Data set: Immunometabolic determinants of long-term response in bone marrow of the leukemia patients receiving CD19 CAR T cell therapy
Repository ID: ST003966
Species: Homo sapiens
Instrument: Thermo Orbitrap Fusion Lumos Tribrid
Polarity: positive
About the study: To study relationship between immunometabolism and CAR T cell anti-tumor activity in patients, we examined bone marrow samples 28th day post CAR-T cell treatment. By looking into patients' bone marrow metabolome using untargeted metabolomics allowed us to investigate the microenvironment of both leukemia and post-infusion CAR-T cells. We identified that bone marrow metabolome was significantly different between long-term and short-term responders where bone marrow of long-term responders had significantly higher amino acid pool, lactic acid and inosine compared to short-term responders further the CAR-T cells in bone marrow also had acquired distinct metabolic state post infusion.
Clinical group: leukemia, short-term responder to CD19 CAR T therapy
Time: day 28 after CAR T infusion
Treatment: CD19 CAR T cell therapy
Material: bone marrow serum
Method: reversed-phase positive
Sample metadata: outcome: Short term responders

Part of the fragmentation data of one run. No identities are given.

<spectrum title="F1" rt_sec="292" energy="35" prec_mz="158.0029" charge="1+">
<peak_mz>54.947 55.934 60.986 63.002 70.941 72.937 78.997 79.949 80.945 97.007 98.955 106.992 111.968 115.970 116.966 125.002</peak_mz>
<rel>14 6 20 4 8 3 100 4 15 88 4 50 10 4 10 23</rel>
</spectrum>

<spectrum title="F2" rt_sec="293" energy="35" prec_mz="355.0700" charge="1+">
<peak_mz>61.010 73.046 74.046 74.050 91.057 92.057 92.060 268.977 269.978 285.009 286.010</peak_mz>
<rel>5 100 18 11 81 10 8 4 4 9 15</rel>
</spectrum>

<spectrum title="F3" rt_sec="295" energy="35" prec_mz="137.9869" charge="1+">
<peak_mz>78.949 81.070 95.085 96.960 114.970 137.986</peak_mz>
<rel>100 6 3 22 53 10</rel>
</spectrum>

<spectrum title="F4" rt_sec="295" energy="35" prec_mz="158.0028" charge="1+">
<peak_mz>41.038 43.018 54.947 55.934 60.986 63.002 70.065 70.941 78.997 79.949 80.945 97.007 98.955 106.992 111.968 116.966 125.002 139.982</peak_mz>
<rel>4 3 11 4 19 5 3 8 100 4 14 90 4 49 8 11 23 4</rel>
</spectrum>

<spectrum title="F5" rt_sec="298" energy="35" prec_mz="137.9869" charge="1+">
<peak_mz>78.949 81.070 96.960 114.971 137.987</peak_mz>
<rel>100 5 21 55 8</rel>
</spectrum>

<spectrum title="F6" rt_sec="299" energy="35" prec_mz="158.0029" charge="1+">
<peak_mz>54.947 55.934 60.986 63.002 70.942 78.997 80.945 97.007 106.992 111.968 116.966 125.002</peak_mz>
<rel>7 4 24 4 4 100 12 82 45 7 6 19</rel>
</spectrum>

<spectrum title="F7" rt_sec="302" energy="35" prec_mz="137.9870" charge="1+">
<peak_mz>78.949 81.070 96.960 114.971 137.986</peak_mz>
<rel>96 4 21 100 15</rel>
</spectrum>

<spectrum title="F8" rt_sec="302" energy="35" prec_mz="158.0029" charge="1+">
<peak_mz>54.947 60.986 63.002 70.941 78.997 80.945 97.007 98.955 106.992 111.968 116.966 125.002</peak_mz>
<rel>6 21 3 4 100 10 91 4 51 5 8 23</rel>
</spectrum>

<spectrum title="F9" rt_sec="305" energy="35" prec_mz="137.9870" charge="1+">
<peak_mz>55.934 78.949 81.070 95.085 96.960 114.970 137.986</peak_mz>
<rel>4 86 5 4 16 100 14</rel>
</spectrum>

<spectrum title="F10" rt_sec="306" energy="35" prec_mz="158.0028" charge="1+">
<peak_mz>54.947 60.986 63.002 70.941 78.997 80.945 97.007 98.955 106.992 111.968 116.966 125.002</peak_mz>
<rel>5 23 4 3 100 9 90 4 54 4 7 20</rel>
</spectrum>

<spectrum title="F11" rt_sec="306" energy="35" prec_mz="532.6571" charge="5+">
<peak_mz>110.071 181.061 217.082 245.077 529.255 529.456 532.657 586.793 587.043 587.294 587.545 604.552 604.803 605.053 605.304 605.554 662.383 691.356</peak_mz>
<rel>18 14 44 36 11 10 36 34 42 32 12 66 100 81 27 9 9 12</rel>
</spectrum>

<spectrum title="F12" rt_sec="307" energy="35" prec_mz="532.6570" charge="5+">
<peak_mz>110.071 181.061 217.082 245.077 529.255 532.656 586.792 587.043 587.293 587.544 604.551 604.802 605.052 605.303 605.555 629.334 691.021 691.355</peak_mz>
<rel>17 13 41 35 11 30 24 39 24 15 67 100 54 28 14 8 9 12</rel>
</spectrum>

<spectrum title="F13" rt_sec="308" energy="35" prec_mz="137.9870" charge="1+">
<peak_mz>55.934 78.949 81.070 95.085 96.960 114.970 137.986</peak_mz>
<rel>5 90 5 4 18 100 14</rel>
</spectrum>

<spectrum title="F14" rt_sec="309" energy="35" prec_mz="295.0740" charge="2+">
<peak_mz>97.028 112.050 120.081 135.030 152.057 153.041 153.060</peak_mz>
<rel>37 91 16 4 100 6 3</rel>
</spectrum>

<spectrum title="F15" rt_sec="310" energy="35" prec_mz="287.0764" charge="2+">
<peak_mz>97.028 112.050 136.061 348.069</peak_mz>
<rel>14 100 76 4</rel>
</spectrum>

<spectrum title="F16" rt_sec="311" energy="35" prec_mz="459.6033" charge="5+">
<peak_mz>110.071 175.090 217.082 245.077 447.154 456.001 456.201 456.402 459.603 501.906 544.920 573.931 574.265 592.938 593.272 593.606 616.617 616.951</peak_mz>
<rel>84 37 38 36 39 60 64 48 56 36 37 46 36 100 78 39 46 35</rel>
</spectrum>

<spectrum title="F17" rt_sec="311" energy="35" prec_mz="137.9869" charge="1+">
<peak_mz>55.934 78.949 81.070 96.960 114.971 137.986</peak_mz>
<rel>5 100 4 21 62 14</rel>
</spectrum>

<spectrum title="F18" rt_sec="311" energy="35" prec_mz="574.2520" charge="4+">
<peak_mz>110.071 175.090 203.085 217.082 245.077 574.252 592.938 593.272 616.616 616.951 697.973 698.307 698.641 721.652 721.986 722.320 888.902 889.404</peak_mz>
<rel>21 30 17 18 16 100 16 14 16 16 46 51 41 26 34 23 14 14</rel>
</spectrum>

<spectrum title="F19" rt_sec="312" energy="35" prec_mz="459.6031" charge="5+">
<peak_mz>110.071 175.090 217.082 245.076 447.154 456.000 456.201 456.401 459.602 501.906 544.920 573.931 574.265 592.938 593.272 593.607 616.617 616.952</peak_mz>
<rel>77 39 38 34 38 43 74 53 42 36 32 45 36 100 92 44 40 41</rel>
</spectrum>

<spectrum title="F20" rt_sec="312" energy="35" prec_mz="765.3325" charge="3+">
<peak_mz>110.071 130.068 175.089 203.084 217.081 245.076 316.113 318.111 659.324 752.356 756.411 765.332 888.902 889.406 924.421 924.924 1046.960 1051.537</peak_mz>
<rel>5 4 6 3 2 3 3 3 5 3 3 100 7 6 7 3 3 4</rel>
</spectrum>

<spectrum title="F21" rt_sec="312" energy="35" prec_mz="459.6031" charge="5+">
<peak_mz>110.071 149.603 149.613 149.623 175.089 217.081 245.076 447.154 456.200 456.400 456.601 502.240 545.254 574.265 592.937 593.272 593.606 616.950</peak_mz>
<rel>93 36 50 34 35 33 29 39 63 51 38 33 30 51 49 100 34 53</rel>
</spectrum>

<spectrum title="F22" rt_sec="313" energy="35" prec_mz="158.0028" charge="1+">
<peak_mz>54.947 55.934 60.986 63.002 78.997 80.945 97.007 98.955 106.992 116.966 125.002</peak_mz>
<rel>3 3 23 5 100 8 94 4 52 8 22</rel>
</spectrum>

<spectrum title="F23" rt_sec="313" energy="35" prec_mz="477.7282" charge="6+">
<peak_mz>110.071 318.112 447.154 474.727 474.894 475.061 475.228 475.395 477.728 518.769 550.779 551.030 572.538 572.788 573.039 586.793 587.044 587.294</peak_mz>
<rel>54 22 37 75 82 100 36 27 43 28 27 27 31 34 31 76 80 63</rel>
</spectrum>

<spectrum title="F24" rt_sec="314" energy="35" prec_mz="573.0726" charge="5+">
<peak_mz>110.071 175.089 217.081 245.076 573.072 604.803 665.568 665.820 666.070 666.320 683.327 683.579 683.828 782.053 782.388 782.721 805.732 806.067</peak_mz>
<rel>13 19 14 12 100 10 20 34 20 15 14 20 16 13 19 11 11 14</rel>
</spectrum>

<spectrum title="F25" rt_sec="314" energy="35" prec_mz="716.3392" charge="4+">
<peak_mz>110.071 175.089 245.076 316.114 318.111 691.023 716.338 782.053 782.388 782.725 805.732 806.067 809.945 810.451 887.090 887.420 911.105 943.497</peak_mz>
<rel>6 8 4 4 5 4 100 7 10 7 11 9 4 4 5 6 5 5</rel>
</spectrum>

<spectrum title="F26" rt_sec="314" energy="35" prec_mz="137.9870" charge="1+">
<peak_mz>55.934 78.949 81.070 96.960 114.970 137.986</peak_mz>
<rel>7 99 4 15 100 16</rel>
</spectrum>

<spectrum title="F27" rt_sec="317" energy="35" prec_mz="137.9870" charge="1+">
<peak_mz>55.934 78.949 81.070 96.960 114.970 137.986</peak_mz>
<rel>7 92 5 15 100 15</rel>
</spectrum>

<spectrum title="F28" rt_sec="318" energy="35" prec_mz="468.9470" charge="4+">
<peak_mz>104.052 110.071 130.068 175.089 187.071 203.084 217.081 245.076 464.694 468.946 541.746 581.245 649.783 678.292 678.794 679.296 713.811 714.313</peak_mz>
<rel>48 50 28 54 24 24 48 50 20 100 22 24 22 59 34 20 57 42</rel>
</spectrum>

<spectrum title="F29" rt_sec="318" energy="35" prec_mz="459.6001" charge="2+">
<peak_mz>97.028 110.071 112.050 113.054 136.062 149.593 149.601 149.611 149.622 149.631 149.640 152.057 153.060 232.083 348.071 444.092 542.071 573.148</peak_mz>
<rel>25 6 100 5 65 4 9 16 12 6 4 99 6 4 13 5 5 6</rel>
</spectrum>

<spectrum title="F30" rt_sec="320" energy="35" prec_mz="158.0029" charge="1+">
<peak_mz>60.986 63.002 75.935 78.997 80.945 97.007 106.992 116.966 125.002</peak_mz>
<rel>24 5 4 100 8 88 48 4 24</rel>
</spectrum>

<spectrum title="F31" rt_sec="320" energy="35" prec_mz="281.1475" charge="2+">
<peak_mz>84.044 84.080 86.096 88.039 101.071 102.055 127.050 129.102 132.101 145.060 173.055 178.290 209.091 226.118 240.134 244.129 258.144 389.239</peak_mz>
<rel>16 89 89 14 9 7 51 100 20 8 9 12 14 20 13 12 18 8</rel>
</spectrum>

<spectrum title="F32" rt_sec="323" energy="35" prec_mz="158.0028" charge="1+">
<peak_mz>60.986 78.997 80.945 97.007 106.992 116.966 125.002</peak_mz>
<rel>9 43 3 100 21 4 25</rel>
</spectrum>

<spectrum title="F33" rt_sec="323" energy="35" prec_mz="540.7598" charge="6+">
<peak_mz>110.071 129.102 223.107 537.925 538.091 538.259 540.759 572.537 586.792 587.042 587.293 587.544 598.691 598.891 599.092 604.552 604.802 605.053</peak_mz>
<rel>25 25 45 31 22 25 96 22 100 93 76 34 19 23 23 41 41 24</rel>
</spectrum>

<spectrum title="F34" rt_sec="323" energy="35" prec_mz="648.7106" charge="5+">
<peak_mz>110.071 129.102 149.595 149.605 149.615 149.625 223.107 629.001 629.334 648.710 662.381 691.022 691.355 782.054 782.387 783.055 809.948 810.447</peak_mz>
<rel>14 19 7 12 16 10 16 8 7 100 7 7 10 9 20 7 8 7</rel>
</spectrum>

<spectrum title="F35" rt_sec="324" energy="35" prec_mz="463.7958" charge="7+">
<peak_mz>110.071 129.102 149.595 149.604 149.615 149.624 223.107 459.079 461.222 461.366 461.509 463.795 469.834 484.042 506.249 518.769 586.793 587.042</peak_mz>
<rel>35 34 23 47 65 44 54 23 62 27 30 100 31 30 24 26 29 45</rel>
</spectrum>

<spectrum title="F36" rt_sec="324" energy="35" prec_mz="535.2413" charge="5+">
<peak_mz>110.071 129.102 223.108 413.176 531.839 532.039 535.240 574.264 592.938 593.272 593.606 606.274 606.525 606.776 616.617 616.951 617.285 825.343</peak_mz>
<rel>31 26 46 20 30 32 51 17 100 93 57 21 35 24 33 35 23 22</rel>
</spectrum>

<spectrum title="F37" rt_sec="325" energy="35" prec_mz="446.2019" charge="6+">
<peak_mz>110.071 129.102 136.075 149.605 149.616 149.626 223.107 443.199 443.534 446.203 462.715 501.905 538.917 545.254 573.930 592.937 593.272 593.607</peak_mz>
<rel>100 62 42 49 62 37 88 51 32 71 34 46 36 35 40 90 86 35</rel>
</spectrum>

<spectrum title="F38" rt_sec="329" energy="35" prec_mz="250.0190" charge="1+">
<peak_mz>111.044 121.039 134.060 232.008 250.018</peak_mz>
<rel>4 4 100 4 4</rel>
</spectrum>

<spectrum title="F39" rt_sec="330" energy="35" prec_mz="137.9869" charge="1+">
<peak_mz>55.934 61.947 65.038 67.054 78.949 81.070 95.085 96.960 109.052 114.971 126.047 137.986</peak_mz>
<rel>15 3 3 4 85 7 4 14 6 100 3 22</rel>
</spectrum>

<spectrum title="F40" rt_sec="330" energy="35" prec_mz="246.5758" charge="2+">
<peak_mz>110.060 116.070 124.087 134.060 152.070 171.044 171.545 176.933 178.288 180.049 180.551 189.054 190.018 194.943 204.927 205.927 208.028 226.039</peak_mz>
<rel>54 10 74 20 100 81 8 8 14 99 10 20 10 20 50 8 91 29</rel>
</spectrum>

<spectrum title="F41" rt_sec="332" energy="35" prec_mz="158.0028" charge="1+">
<peak_mz>43.018 56.964 60.986 70.065 75.935 78.997 80.945 97.007 106.992 112.075 116.966 125.002</peak_mz>
<rel>4 3 22 40 5 100 8 83 50 4 4 23</rel>
</spectrum>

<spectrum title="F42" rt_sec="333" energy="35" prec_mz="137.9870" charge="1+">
<peak_mz>55.934 67.054 78.949 81.070 95.085 96.960 114.970 137.986</peak_mz>
<rel>15 3 92 5 3 18 100 20</rel>
</spectrum>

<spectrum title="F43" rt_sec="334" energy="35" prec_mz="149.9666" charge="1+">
<peak_mz>40.016 42.034 60.986 67.929 78.997 79.050 82.010 99.003 120.914 122.019</peak_mz>
<rel>41 67 48 47 61 43 52 75 43 100</rel>
</spectrum>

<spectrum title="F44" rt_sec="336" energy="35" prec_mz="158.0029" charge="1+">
<peak_mz>60.986 70.065 75.935 78.997 80.945 97.007 106.992 116.966 125.002</peak_mz>
<rel>14 6 4 59 5 100 29 5 21</rel>
</spectrum>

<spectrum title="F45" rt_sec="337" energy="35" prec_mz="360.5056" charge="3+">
<peak_mz>110.071 120.080 121.084 166.086 178.285 213.087 277.140 294.167 322.156 322.657 386.678 387.179 408.198 422.196 422.697 431.226 457.714 458.216</peak_mz>
<rel>18 100 7 39 7 9 7 9 22 8 20 6 7 34 14 7 30 13</rel>
</spectrum>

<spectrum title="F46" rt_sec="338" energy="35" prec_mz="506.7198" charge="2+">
<peak_mz>84.044 102.055 106.050 120.081 199.071 217.082 235.092 277.118 380.672 443.199 454.198 454.700 497.714 603.283 613.268 631.278 750.351 778.346</peak_mz>
<rel>26 38 36 100 10 41 10 11 10 18 21 9 15 11 16 28 9 21</rel>
</spectrum>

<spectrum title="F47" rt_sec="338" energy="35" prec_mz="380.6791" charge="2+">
<peak_mz>84.080 102.055 120.080 121.084 129.102 136.075 178.285 198.123 216.134 249.123 277.118 380.679 484.239 485.241</peak_mz>
<rel>16 5 100 8 40 6 5 5 12 16 6 10 12 4</rel>
</spectrum>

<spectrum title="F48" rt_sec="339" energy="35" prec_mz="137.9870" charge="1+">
<peak_mz>55.934 78.949 81.069 96.960 114.970 137.986</peak_mz>
<rel>18 100 6 25 64 14</rel>
</spectrum>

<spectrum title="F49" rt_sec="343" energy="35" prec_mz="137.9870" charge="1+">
<peak_mz>55.934 61.947 78.949 81.069 95.085 96.960 114.970 137.986</peak_mz>
<rel>24 3 100 7 5 19 99 17</rel>
</spectrum>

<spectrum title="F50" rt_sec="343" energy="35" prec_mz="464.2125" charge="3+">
<peak_mz>120.080 129.102 149.603 149.613 149.623 216.134 380.679 443.199 452.539 484.239 512.220 530.231 603.283 613.275 614.281 631.278 632.282 760.347</peak_mz>
<rel>100 57 14 20 14 25 16 26 14 17 12 15 11 38 13 40 11 13</rel>
</spectrum>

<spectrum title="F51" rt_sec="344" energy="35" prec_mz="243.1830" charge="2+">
<peak_mz>62.060 81.070 84.081 95.085 102.091 103.095 123.117 128.107 243.183 302.196</peak_mz>
<rel>11 15 7 3 100 4 29 4 52 18</rel>
</spectrum>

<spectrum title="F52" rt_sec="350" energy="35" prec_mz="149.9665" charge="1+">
<peak_mz>42.034 43.018 45.033 56.082 60.986 66.042 67.935 72.930 78.997 80.993 81.070 81.871 97.007 99.003 105.033 108.081 122.019 132.004</peak_mz>
<rel>100 47 52 33 46 30 37 31 95 64 39 33 59 95 36 44 85 44</rel>
</spectrum>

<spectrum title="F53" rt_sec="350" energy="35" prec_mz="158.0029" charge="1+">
<peak_mz>60.986 75.935 78.997 80.945 97.007 106.992 116.966 125.002</peak_mz>
<rel>9 3 44 3 100 19 4 24</rel>
</spectrum>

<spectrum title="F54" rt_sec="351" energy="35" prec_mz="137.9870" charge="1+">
<peak_mz>55.934 78.949 81.070 95.085 96.960 114.971 137.987</peak_mz>
<rel>29 100 9 3 28 70 15</rel>
</spectrum>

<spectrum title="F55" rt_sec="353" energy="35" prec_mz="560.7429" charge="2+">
<peak_mz>84.081 120.080 127.050 129.102 136.075 165.054 173.055 182.081 216.134 269.113 343.124 484.239 542.732 551.737 552.238 560.742 613.282 760.350</peak_mz>
<rel>19 37 35 100 21 15 23 37 33 23 20 29 33 32 18 45 40 32</rel>
</spectrum>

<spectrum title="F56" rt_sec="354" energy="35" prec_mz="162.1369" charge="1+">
<peak_mz>43.423 59.931 79.336 89.811 118.693 149.571 149.580 149.589 149.598 149.608 149.618 149.628 149.637 149.646 149.655 149.665 149.673</peak_mz>
<rel>13 14 13 13 13 14 24 24 47 93 100 57 28 20 15 17 15</rel>
</spectrum>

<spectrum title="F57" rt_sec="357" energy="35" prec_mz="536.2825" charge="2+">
<peak_mz>98.060 126.054 141.102 149.591 149.600 149.610 149.620 149.630 169.097 183.149 266.149 452.237 452.739 500.764 536.282 596.278 806.413 903.466</peak_mz>
<rel>9 8 41 5 12 19 16 10 30 10 5 36 14 18 100 8 12 15</rel>
</spectrum>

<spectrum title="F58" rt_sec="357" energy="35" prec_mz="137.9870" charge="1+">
<peak_mz>55.934 78.949 81.070 95.085 96.960 110.060 114.970 137.986</peak_mz>
<rel>31 100 5 4 26 4 77 18</rel>
</spectrum>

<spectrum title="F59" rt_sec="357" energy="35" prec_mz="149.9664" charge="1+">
<peak_mz>42.034 45.033 60.986 66.042 67.935 78.997 80.992 91.054 97.008 99.003 108.080 118.121 122.019 129.967 132.080</peak_mz>
<rel>82 59 55 43 41 76 52 45 61 100 96 30 100 31 46</rel>
</spectrum>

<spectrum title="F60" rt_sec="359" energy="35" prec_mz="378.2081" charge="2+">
<peak_mz>70.065 72.081 84.081 98.060 129.102 147.113 159.092 169.133 197.128 199.108 227.103 288.171 328.674 329.175 333.192 378.208 559.287 560.289</peak_mz>
<rel>100 43 9 8 7 8 18 24 16 12 16 7 60 26 21 10 21 8</rel>
</spectrum>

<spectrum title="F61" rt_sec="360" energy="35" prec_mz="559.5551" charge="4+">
<peak_mz>227.102 333.192 444.917 445.252 445.585 477.268 477.602 509.246 559.554 596.278 597.281 604.348 604.849 618.345 618.846 619.348 709.361 806.413</peak_mz>
<rel>11 16 58 40 12 20 24 20 29 60 18 37 23 100 80 29 12 16</rel>
</spectrum>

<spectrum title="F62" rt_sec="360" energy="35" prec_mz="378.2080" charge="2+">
<peak_mz>70.065 71.068 72.081 84.081 98.060 147.113 159.091 169.133 197.128 199.107 227.103 328.673 329.175 329.676 333.192 334.195 559.286 560.289</peak_mz>
<rel>100 13 47 11 9 8 14 21 12 10 12 10 65 13 13 10 7 20</rel>
</spectrum>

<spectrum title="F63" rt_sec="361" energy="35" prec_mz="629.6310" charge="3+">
<peak_mz>110.071 120.080 129.102 204.133 213.086 294.167 322.156 386.677 392.214 422.196 422.697 431.225 457.714 458.215 564.298 629.630 643.306 826.393</peak_mz>
<rel>7 33 7 9 6 9 22 10 6 14 10 10 13 8 6 100 6 10</rel>
</spectrum>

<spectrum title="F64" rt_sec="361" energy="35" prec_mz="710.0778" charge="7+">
<peak_mz>106.050 129.102 655.747 656.148 661.346 661.546 661.747 707.506 707.791 710.078 810.415 810.582 810.749 810.916 811.083 811.250 830.904 831.405</peak_mz>
<rel>7 16 7 5 6 7 5 6 5 100 8 10 11 8 5 5 8 6</rel>
</spectrum>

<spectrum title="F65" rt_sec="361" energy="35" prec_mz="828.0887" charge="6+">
<peak_mz>129.102 213.087 226.119 240.134 769.642 773.646 773.897 810.585 825.087 825.255 825.421 826.433 828.091 830.904 831.407 935.974 936.474 993.506</peak_mz>
<rel>12 2 3 2 2 1 2 1 3 2 2 2 100 3 2 1 2 1</rel>
</spectrum>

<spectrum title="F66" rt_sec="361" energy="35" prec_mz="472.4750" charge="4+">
<peak_mz>120.081 204.134 322.157 386.677 392.214 422.196 422.697 457.714 458.216 463.250 467.972 468.222 468.473 531.248 531.750 564.298 662.296 679.324</peak_mz>
<rel>100 11 19 15 21 23 12 47 22 16 18 23 19 47 23 11 11 15</rel>
</spectrum>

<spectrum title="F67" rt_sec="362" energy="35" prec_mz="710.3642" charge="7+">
<peak_mz>106.049 129.102 149.605 149.615 226.118 655.746 655.948 661.546 707.361 707.505 710.363 810.414 810.582 810.748 810.915 811.082 830.902 831.406</peak_mz>
<rel>16 34 9 11 9 14 9 15 18 17 100 18 22 20 15 13 14 17</rel>
</spectrum>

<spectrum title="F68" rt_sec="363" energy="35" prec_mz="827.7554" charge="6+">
<peak_mz>129.102 226.118 240.134 244.129 769.393 769.645 773.895 774.149 774.399 807.414 810.579 825.093 825.258 825.590 827.758 830.905 831.407 936.476</peak_mz>
<rel>100 21 16 14 16 15 22 14 13 13 16 12 13 14 31 21 26 17</rel>
</spectrum>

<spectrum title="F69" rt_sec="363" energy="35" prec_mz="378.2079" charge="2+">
<peak_mz>70.065 72.081 84.081 98.060 129.102 147.113 159.092 169.133 197.128 199.108 227.103 288.171 328.674 329.175 333.192 378.208 559.287 560.290</peak_mz>
<rel>100 43 10 9 8 7 18 25 15 11 16 6 60 27 22 11 22 8</rel>
</spectrum>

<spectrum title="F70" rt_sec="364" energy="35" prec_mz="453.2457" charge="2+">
<peak_mz>86.096 120.081 121.084 129.102 158.092 173.092 175.119 233.165 234.168 261.160 262.163 332.197 445.251 446.254 453.245 574.294 645.330 646.333</peak_mz>
<rel>32 100 8 4 5 4 11 61 9 30 5 5 24 5 18 13 42 13</rel>
</spectrum>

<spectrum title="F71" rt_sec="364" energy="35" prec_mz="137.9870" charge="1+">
<peak_mz>55.934 61.947 65.038 78.949 81.070 95.085 96.960 114.971 137.986</peak_mz>
<rel>37 4 5 100 8 3 30 77 14</rel>
</spectrum>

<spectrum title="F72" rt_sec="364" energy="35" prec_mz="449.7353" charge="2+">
<peak_mz>84.044 86.096 102.055 116.070 167.081 178.292 195.076 231.097 241.082 259.092 284.124 285.174 285.676 320.692 472.287 569.340 570.344 640.378</peak_mz>
<rel>39 16 26 25 25 13 14 29 33 24 13 100 54 30 51 74 34 21</rel>
</spectrum>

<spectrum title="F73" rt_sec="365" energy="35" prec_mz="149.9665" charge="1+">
<peak_mz>42.034 43.018 45.033 56.049 60.986 61.010 66.042 72.937 78.997 91.054 97.007 99.003 108.080 121.088 122.019 132.080 141.152</peak_mz>
<rel>76 41 44 31 35 36 41 41 75 56 45 100 90 35 94 63 29</rel>
</spectrum>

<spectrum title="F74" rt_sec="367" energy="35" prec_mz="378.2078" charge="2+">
<peak_mz>70.065 72.080 84.080 98.060 129.102 147.112 159.091 169.133 197.128 199.107 227.102 288.170 328.673 329.175 333.192 378.208 559.287 560.289</peak_mz>
<rel>100 44 11 8 8 8 21 21 15 12 14 8 50 22 20 10 15 7</rel>
</spectrum>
